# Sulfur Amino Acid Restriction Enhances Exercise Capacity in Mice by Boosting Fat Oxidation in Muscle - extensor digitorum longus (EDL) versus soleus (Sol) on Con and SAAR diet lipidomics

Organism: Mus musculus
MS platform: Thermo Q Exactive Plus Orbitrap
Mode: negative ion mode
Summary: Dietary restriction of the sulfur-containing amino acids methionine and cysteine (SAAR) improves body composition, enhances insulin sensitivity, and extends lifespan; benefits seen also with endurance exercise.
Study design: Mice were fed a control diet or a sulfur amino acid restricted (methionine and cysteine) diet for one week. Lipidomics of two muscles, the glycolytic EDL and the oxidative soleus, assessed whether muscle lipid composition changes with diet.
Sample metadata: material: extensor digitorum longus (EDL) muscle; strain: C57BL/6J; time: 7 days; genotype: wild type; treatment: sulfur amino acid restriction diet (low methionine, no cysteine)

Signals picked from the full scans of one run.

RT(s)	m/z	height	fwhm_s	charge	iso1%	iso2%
818	930.583	1.5e5	10	1	89	-
818	896.539	1.5e5	6	-	-	-
818	665.967	1.4e5	26	1	50	-
818	733.600	1.1e5	11	-	-	-
820	768.497	6.2e5	15	1	59	-
820	407.389	5.5e5	11	1	29	-
820	982.651	3.0e5	11	1	53	-
820	719.616	1.2e5	19	-	-	-
821	786.810	2.9e5	17	-	-	-
821	507.324	1.9e5	14	-	-	-
821	559.436	1.7e5	11	-	-	-
821	954.583	1.5e5	10	-	-	-
821	446.327	1.4e5	11	-	-	-
821	694.482	1.3e5	10	-	-	-
822	865.389	1.2e6	15	1	53	17
822	872.580	1.1e6	12	1	62	-
822	425.363	9.8e5	14	1	32	-
822	532.379	3.1e5	10	-	-	-
822	715.491	2.5e5	8	-	-	-
822	716.497	2.4e5	6	-	-	-
822	568.495	1.3e5	8	-	-	-
822	683.607	1.3e5	11	-	-	-
822	894.583	1.2e5	15	-	-	-
824	863.770	1.2e6	21	-	-	-
824	908.557	2.6e5	11	-	-	-
824	670.481	2.4e5	14	-	-	-
824	971.626	2.3e5	10	1	83	-
824	326.270	2.2e5	7	-	-	-
824	847.564	1.6e5	17	-	-	-
824	955.844	1.5e5	7	-	-	-
824	637.540	1.4e5	17	-	-	-
824	764.687	1.1e5	6	-	-	-
825	522.358	9.4e5	11	1	36	5
825	725.640	5.0e5	10	-	-	-
825	679.625	5.0e5	17	-	-	-
825	709.645	2.5e5	10	-	-	-
825	775.620	2.3e5	22	-	-	-
825	691.624	1.9e5	8	-	-	-
825	801.562	1.6e5	14	-	-	-
825	822.564	1.6e5	14	-	-	-
